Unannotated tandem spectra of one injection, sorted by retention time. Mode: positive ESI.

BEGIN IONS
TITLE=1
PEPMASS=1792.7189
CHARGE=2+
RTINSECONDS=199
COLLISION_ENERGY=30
907.349 100
908.352 58
909.354 8
100.812 3
100.923 2
END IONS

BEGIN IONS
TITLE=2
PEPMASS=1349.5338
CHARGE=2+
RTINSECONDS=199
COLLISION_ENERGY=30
907.349 100
908.352 46
909.355 6
100.812 3
END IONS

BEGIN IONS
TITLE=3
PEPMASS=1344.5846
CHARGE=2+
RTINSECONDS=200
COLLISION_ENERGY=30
885.367 100
119.085 72
886.370 44
767.289 28
91.054 24
689.242 23
807.320 22
649.211 18
571.164 11
768.292 10
808.323 8
377.055 7
729.273 7
690.245 6
83.049 5
650.214 5
611.195 4
120.089 4
887.373 4
98.370 4
495.133 3
455.102 3
531.133 2
730.277 2
END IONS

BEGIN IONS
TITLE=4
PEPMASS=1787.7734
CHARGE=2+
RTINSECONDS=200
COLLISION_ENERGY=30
885.366 100
119.085 63
886.369 62
767.288 25
91.054 23
689.241 19
807.320 19
649.210 16
768.291 13
808.323 10
571.163 9
690.245 8
887.372 7
377.054 6
650.214 6
729.273 5
120.089 5
83.049 4
611.194 4
98.370 4
495.133 3
455.101 3
572.167 2
531.132 2
730.277 2
98.481 2
END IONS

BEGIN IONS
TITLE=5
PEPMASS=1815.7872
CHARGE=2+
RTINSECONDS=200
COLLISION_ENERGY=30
885.367 100
886.371 80
119.086 49
767.289 24
689.243 20
807.321 19
930.425 17
931.429 17
768.291 16
649.211 15
91.054 13
808.322 11
690.245 8
571.164 8
650.213 6
729.272 5
377.055 4
74.097 4
730.285 4
120.089 3
98.370 3
611.197 3
304.205 3
83.049 3
98.481 3
455.103 2
887.373 2
572.168 2
END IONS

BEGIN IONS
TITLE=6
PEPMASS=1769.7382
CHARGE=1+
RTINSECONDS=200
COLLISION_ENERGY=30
119.086 100
886.370 59
885.367 57
91.054 45
689.242 17
767.289 16
649.211 13
807.320 13
768.291 12
377.055 10
808.324 10
571.164 10
690.246 9
120.089 9
83.049 9
650.214 6
729.275 5
611.196 4
572.168 4
495.134 3
730.279 3
92.057 3
493.119 3
337.024 2
455.103 2
98.370 2
98.481 2
531.133 2
END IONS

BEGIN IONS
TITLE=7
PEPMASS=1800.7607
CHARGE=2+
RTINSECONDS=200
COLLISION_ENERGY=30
885.367 100
886.370 53
119.086 33
767.289 19
807.321 14
689.242 13
91.054 12
649.211 11
930.425 10
887.373 8
768.292 7
808.324 6
931.430 6
571.163 6
690.246 5
377.054 4
98.370 4
650.214 3
729.273 3
83.049 2
611.195 2
120.089 2
495.131 2
END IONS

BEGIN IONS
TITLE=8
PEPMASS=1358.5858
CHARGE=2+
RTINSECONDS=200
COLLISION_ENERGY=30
885.367 100
119.086 53
886.371 44
767.290 26
689.242 19
807.321 17
91.054 16
649.212 14
768.293 9
571.164 8
808.324 7
690.245 6
377.055 5
930.425 5
729.276 5
887.371 5
83.049 4
650.214 4
98.370 4
120.089 3
611.194 3
931.426 3
495.133 3
455.103 2
END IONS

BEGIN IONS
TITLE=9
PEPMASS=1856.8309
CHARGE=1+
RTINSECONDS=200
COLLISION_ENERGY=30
88.112 100
89.115 4
END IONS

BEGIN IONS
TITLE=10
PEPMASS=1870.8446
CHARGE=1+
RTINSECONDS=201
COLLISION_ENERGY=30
102.128 100
103.131 6
85.101 3
END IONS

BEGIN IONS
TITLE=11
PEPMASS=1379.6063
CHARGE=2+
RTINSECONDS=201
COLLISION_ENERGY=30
885.367 100
88.112 95
119.086 48
886.373 34
767.287 22
689.236 18
807.314 17
907.343 15
649.208 12
91.054 12
304.226 9
908.341 5
768.282 4
808.320 4
969.316 4
972.470 4
690.245 3
571.156 3
2296.891 3
710.859 3
1046.049 2
101.845 2
547.381 2
216.445 2
89.068 2
545.272 2
109.184 2
212.144 2
END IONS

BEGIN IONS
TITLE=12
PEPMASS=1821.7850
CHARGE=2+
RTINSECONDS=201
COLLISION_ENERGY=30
885.367 100
88.112 81
886.372 48
907.349 35
119.086 33
908.354 25
767.288 19
807.325 15
689.241 14
91.054 12
649.210 12
909.351 10
887.374 9
768.302 7
808.321 7
571.165 6
690.243 5
304.198 5
972.466 4
967.304 3
966.308 2
969.305 2
973.465 2
98.370 2
377.055 2
89.116 2
71.086 2
END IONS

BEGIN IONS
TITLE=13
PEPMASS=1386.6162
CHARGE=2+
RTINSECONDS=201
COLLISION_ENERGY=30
885.367 100
102.128 91
119.086 49
886.367 39
689.243 19
807.320 18
767.287 18
304.199 17
85.101 13
91.054 13
713.920 11
649.208 11
808.312 10
986.491 6
571.163 5
768.293 4
416.763 3
120.089 3
641.420 3
162.309 3
484.085 3
512.871 3
301.370 3
249.289 3
71.758 3
370.628 3
113.352 3
95.396 3
END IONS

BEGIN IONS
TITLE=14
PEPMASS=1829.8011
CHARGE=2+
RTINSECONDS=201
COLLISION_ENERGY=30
885.367 100
102.128 89
886.372 50
119.086 40
767.288 22
91.054 17
807.318 15
907.349 14
85.101 13
649.211 13
689.242 11
768.288 9
887.369 8
908.346 8
986.485 8
304.219 8
808.321 7
571.159 7
729.274 3
690.245 3
120.089 3
987.496 3
103.131 3
98.370 2
909.359 2
END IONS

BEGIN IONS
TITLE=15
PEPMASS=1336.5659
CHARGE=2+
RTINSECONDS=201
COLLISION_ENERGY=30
885.368 100
886.371 86
119.085 54
767.286 23
91.054 19
887.370 19
649.214 16
768.295 15
807.318 15
689.244 14
304.203 11
808.319 10
571.164 8
885.183 4
690.250 4
120.089 4
377.057 4
710.802 3
214.576 3
886.173 3
730.281 3
611.190 3
650.216 3
1136.129 3
930.045 2
1495.911 2
83.049 2
166.049 2
END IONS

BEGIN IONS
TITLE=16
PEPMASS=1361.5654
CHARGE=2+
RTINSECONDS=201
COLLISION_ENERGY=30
907.349 100
908.352 46
885.366 39
119.086 22
886.369 20
887.371 8
91.054 7
767.289 7
689.242 6
649.209 6
807.321 6
909.361 5
888.371 4
930.417 4
304.205 3
768.290 3
808.318 3
100.812 3
690.240 3
571.162 2
120.089 2
931.427 2
END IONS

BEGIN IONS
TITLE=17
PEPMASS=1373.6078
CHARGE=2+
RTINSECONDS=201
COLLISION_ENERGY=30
885.367 100
886.371 91
119.086 65
767.291 27
91.054 22
887.371 20
74.097 20
807.317 19
768.291 18
689.242 16
304.222 15
808.315 9
931.424 9
690.247 6
649.207 6
930.425 6
711.301 6
2050.963 6
571.167 5
952.600 5
440.710 5
189.510 5
297.470 5
159.910 4
590.383 4
88.439 4
907.364 4
80.966 4
END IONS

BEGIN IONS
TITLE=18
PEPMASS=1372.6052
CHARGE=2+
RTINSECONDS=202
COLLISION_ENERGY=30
885.368 100
119.086 53
886.373 45
767.282 21
689.242 16
91.054 16
930.417 16
807.314 15
304.220 13
74.096 12
649.217 6
887.376 6
768.285 5
571.166 5
304.184 4
377.055 4
650.209 4
2502.119 4
885.182 4
931.408 4
690.240 3
741.387 3
127.926 3
149.790 3
646.107 3
160.385 3
174.800 3
407.344 3
END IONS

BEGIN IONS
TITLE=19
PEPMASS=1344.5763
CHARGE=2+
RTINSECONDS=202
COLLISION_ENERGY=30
885.367 100
886.370 47
119.086 44
767.289 23
689.242 17
807.322 16
91.054 14
649.210 11
768.292 8
808.320 6
571.162 6
690.242 5
377.055 4
887.381 4
98.370 4
729.268 4
304.219 3
611.194 3
120.089 3
83.049 3
650.217 3
END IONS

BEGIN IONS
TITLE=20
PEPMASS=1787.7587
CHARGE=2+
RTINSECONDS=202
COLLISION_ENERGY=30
885.367 100
886.371 73
119.086 38
767.288 22
689.243 18
807.321 17
91.054 13
649.211 13
768.293 12
808.324 11
690.250 7
887.368 6
571.165 6
650.214 5
377.054 4
120.089 3
729.271 3
98.370 3
611.197 3
98.481 3
495.132 3
83.049 2
END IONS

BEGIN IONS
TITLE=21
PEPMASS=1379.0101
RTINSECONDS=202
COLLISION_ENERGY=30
907.348 100
908.352 42
304.191 9
304.230 8
965.294 6
886.566 5
783.222 4
377.056 4
992.754 4
246.159 4
83.013 3
110.036 3
END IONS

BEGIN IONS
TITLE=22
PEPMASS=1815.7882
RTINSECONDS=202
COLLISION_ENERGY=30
885.367 100
886.370 84
119.086 45
304.215 20
91.054 16
907.344 14
767.282 14
908.351 13
807.315 12
689.239 11
649.205 10
768.290 6
808.324 6
930.423 5
885.177 5
909.344 5
931.416 5
650.228 4
690.243 4
120.089 4
377.055 3
1049.806 3
744.095 3
98.370 3
116.964 3
128.627 3
75.621 3
138.092 3
END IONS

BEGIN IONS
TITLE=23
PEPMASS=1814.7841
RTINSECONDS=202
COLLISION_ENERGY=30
885.369 100
119.086 35
767.285 17
91.054 16
649.210 9
807.313 8
908.347 8
689.236 8
907.340 8
711.298 6
90.064 5
930.424 5
885.183 5
77.761 4
951.207 4
177.511 4
138.453 4
123.325 4
END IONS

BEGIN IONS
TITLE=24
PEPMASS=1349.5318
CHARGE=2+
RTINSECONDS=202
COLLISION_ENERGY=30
907.349 100
908.353 41
909.357 3
304.224 3
100.812 3
100.820 3
93.707 2
END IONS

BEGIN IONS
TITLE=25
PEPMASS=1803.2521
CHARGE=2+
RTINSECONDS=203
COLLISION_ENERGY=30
907.351 100
908.346 62
304.231 49
304.187 32
885.354 19
713.890 16
1277.636 16
607.276 16
147.850 15
216.656 14
183.570 13
163.940 12
602.885 12
165.965 12
596.970 12
157.819 12
96.098 12
136.416 12
END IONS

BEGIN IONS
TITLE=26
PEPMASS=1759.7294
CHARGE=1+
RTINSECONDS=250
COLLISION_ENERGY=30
892.358 100
891.355 96
415.142 5
99.146 3
99.035 3
END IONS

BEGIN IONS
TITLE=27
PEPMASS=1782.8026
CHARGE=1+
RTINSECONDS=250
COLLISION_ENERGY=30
119.086 100
869.372 88
870.376 80
91.054 37
226.987 12
120.089 10
341.130 10
263.083 10
395.238 8
633.217 7
751.298 7
539.172 7
223.052 6
304.212 5
673.246 5
634.219 5
83.049 4
752.291 4
555.162 4
96.593 3
381.162 2
96.704 2
317.187 2
277.160 2
315.113 2
791.317 2
END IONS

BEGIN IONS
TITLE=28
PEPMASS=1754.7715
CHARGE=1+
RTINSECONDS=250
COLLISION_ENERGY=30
119.086 100
869.373 77
870.376 76
91.054 32
263.083 13
341.130 12
751.294 10
633.215 10
395.237 10
120.089 9
673.248 8
223.052 8
752.298 7
791.328 5
674.248 5
226.987 5
277.159 5
555.169 5
634.221 5
792.329 4
459.208 4
381.161 4
539.172 4
396.240 4
342.133 3
515.140 3
96.704 3
96.593 3
END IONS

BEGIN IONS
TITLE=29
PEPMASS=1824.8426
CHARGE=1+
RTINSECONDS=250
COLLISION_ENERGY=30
88.112 100
869.376 5
870.376 5
89.115 5
119.085 5
END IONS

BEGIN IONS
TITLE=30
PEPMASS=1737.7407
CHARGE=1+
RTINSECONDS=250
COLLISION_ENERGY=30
119.086 100
870.376 55
869.372 55
91.054 39
226.987 16
263.083 10
120.089 9
341.130 9
539.175 8
395.237 7
223.052 7
751.296 7
83.049 6
633.216 6
673.248 5
752.298 5
277.159 4
555.168 4
634.216 3
792.330 3
92.058 3
791.323 3
674.250 3
381.162 3
459.208 3
540.177 3
396.238 2
315.113 2
END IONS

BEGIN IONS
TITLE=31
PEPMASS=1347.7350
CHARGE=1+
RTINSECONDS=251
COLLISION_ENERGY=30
891.355 100
99.035 4
304.200 3
415.145 3
END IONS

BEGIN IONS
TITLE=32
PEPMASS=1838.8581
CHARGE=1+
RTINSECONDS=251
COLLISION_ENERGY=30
102.128 100
869.373 10
870.373 8
119.085 6
103.131 5
85.101 4
304.210 3
END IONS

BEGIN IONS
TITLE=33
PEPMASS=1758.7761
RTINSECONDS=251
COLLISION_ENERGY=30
119.086 100
871.379 51
872.381 38
91.054 38
870.376 37
120.089 29
869.374 11
92.058 11
263.083 10
873.382 10
341.129 8
304.209 8
753.304 7
342.134 7
752.292 6
223.052 6
635.224 6
264.087 5
674.252 5
675.254 5
396.240 5
226.988 5
395.237 5
634.216 5
754.305 2
792.325 2
397.244 2
121.093 2
END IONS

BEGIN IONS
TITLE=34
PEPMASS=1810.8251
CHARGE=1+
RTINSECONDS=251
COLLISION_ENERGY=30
74.096 100
869.374 57
870.376 45
119.085 35
91.054 16
304.194 10
226.984 5
710.936 4
272.087 3
395.238 3
539.169 3
176.500 3
104.988 3
559.037 3
250.233 3
633.217 3
254.596 3
83.492 3
107.828 3
221.546 3
367.545 3
END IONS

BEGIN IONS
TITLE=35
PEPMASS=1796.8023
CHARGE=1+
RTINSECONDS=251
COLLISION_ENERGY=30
869.374 100
119.085 81
870.379 69
304.205 64
91.054 15
713.971 13
146.350 10
132.399 9
98.151 9
468.459 9
230.263 8
97.480 8
149.832 8
END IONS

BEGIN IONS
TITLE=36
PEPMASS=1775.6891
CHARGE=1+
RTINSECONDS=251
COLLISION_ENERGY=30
908.332 100
907.328 87
304.203 33
710.900 10
1356.797 8
153.335 7
354.235 7
176.811 6
101.192 6
73.096 6
123.563 6
END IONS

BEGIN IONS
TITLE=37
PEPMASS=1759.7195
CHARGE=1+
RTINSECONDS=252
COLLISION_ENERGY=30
891.354 100
892.357 99
415.143 5
99.146 4
99.035 3
END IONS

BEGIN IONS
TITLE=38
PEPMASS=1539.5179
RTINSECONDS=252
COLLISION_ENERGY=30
304.228 100
304.188 69
1201.672 52
428.345 48
710.878 42
158.011 42
332.827 42
1040.875 42
862.180 41
257.097 41
1277.650 40
204.616 39
84.268 37
100.696 36
81.203 36
75.934 35
78.343 32
END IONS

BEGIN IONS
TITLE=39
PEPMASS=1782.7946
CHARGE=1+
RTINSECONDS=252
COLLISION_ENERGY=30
869.372 100
870.376 96
119.086 81
91.054 25
341.130 9
226.987 9
395.237 9
633.217 9
263.083 8
751.293 8
120.089 7
539.175 7
673.249 7
223.052 6
752.295 5
791.325 5
792.329 4
277.158 4
555.168 4
674.252 4
634.219 4
96.592 3
96.704 3
83.049 3
540.178 3
381.162 3
396.239 3
459.208 3
END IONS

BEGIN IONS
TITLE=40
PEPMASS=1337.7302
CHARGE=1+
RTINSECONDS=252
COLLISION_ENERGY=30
891.354 100
304.209 15
571.507 4
101.946 4
194.787 4
206.109 4
953.028 4
88.018 3
END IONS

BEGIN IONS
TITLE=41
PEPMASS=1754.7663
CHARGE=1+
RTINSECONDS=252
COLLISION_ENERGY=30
119.086 100
870.376 70
869.372 68
91.054 36
263.083 12
341.130 11
120.089 10
395.237 10
751.293 9
633.217 9
673.247 8
223.052 8
752.295 7
226.987 6
555.171 5
634.220 5
791.324 4
277.158 4
674.251 4
381.162 4
539.172 4
459.209 4
396.240 4
342.133 3
515.137 3
792.327 3
315.115 3
83.049 3
END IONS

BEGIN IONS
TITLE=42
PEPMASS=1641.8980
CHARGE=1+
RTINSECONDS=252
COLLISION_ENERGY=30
339.289 100
337.274 78
304.223 71
119.085 51
870.368 49
869.367 33
340.291 30
223.696 25
888.687 25
1120.830 25
576.691 23
1413.538 23
121.902 23
129.143 22
154.467 22
73.673 21
260.558 20
END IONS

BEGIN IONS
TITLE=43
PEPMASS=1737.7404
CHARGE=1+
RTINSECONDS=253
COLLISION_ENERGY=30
119.086 100
870.376 85
869.372 82
91.054 35
226.987 16
263.083 10
751.294 10
341.130 9
395.237 9
633.217 9
120.089 9
539.174 9
673.249 7
223.052 7
752.294 6
791.329 5
83.049 5
555.169 5
634.219 4
674.252 4
277.159 4
792.329 4
459.208 4
540.176 4
396.241 3
381.162 3
96.704 3
96.593 3
END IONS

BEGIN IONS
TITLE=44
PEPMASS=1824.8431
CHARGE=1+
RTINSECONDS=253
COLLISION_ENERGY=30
88.112 100
89.115 4
869.375 4
870.376 3
119.086 2
END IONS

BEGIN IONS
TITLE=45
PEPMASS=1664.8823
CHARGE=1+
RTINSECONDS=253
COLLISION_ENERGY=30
459.250 100
120.966 90
457.231 88
304.213 79
337.273 65
795.514 52
796.514 30
339.288 27
459.312 17
212.521 16
406.825 15
470.351 15
420.434 14
116.207 13
151.446 13
76.420 12
145.460 12
END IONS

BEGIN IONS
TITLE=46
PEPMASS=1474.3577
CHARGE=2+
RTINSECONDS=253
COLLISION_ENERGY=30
304.211 100
86.096 22
1125.687 21
204.046 20
214.970 20
636.184 20
487.210 19
274.449 18
125.803 17
END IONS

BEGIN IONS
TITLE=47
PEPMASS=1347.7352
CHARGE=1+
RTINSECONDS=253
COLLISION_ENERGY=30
891.354 100
99.035 4
415.143 3
END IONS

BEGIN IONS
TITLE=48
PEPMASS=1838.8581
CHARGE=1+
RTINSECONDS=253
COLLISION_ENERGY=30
102.128 100
869.366 9
870.373 7
103.131 6
119.085 3
304.226 3
710.879 2
END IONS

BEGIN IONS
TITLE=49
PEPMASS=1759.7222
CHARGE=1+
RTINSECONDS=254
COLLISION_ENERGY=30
891.354 100
892.357 96
415.139 5
99.035 3
99.146 3
304.223 2
END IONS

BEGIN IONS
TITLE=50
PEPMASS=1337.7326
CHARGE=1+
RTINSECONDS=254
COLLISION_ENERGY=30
891.353 100
304.204 16
1192.202 3
713.889 2
99.043 2
99.036 2
289.859 2
86.080 2
119.942 2
END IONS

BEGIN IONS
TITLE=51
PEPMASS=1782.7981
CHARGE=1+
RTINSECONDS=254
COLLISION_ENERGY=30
869.369 100
870.384 69
119.085 53
304.201 34
471.614 9
1066.654 8
381.169 8
131.512 8
955.059 7
103.603 7
END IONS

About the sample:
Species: Homo sapiens
Acquired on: Thermo Q Exactive HF hybrid Orbitrap
Study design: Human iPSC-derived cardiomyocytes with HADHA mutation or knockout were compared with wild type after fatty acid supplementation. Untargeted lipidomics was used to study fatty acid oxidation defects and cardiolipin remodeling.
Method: reversed phase C18, positive mode
Time: 6 days
Material: iPSC-derived cardiomyocytes
Mass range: highmz
Genotype: HADHA mutant
Treatment: fatty acid supplementation
Study: TFPa/HADHA is required for fatty acid beta-oxidation and cardiolipin re-modeling in human cardiomyocytes (part-I)
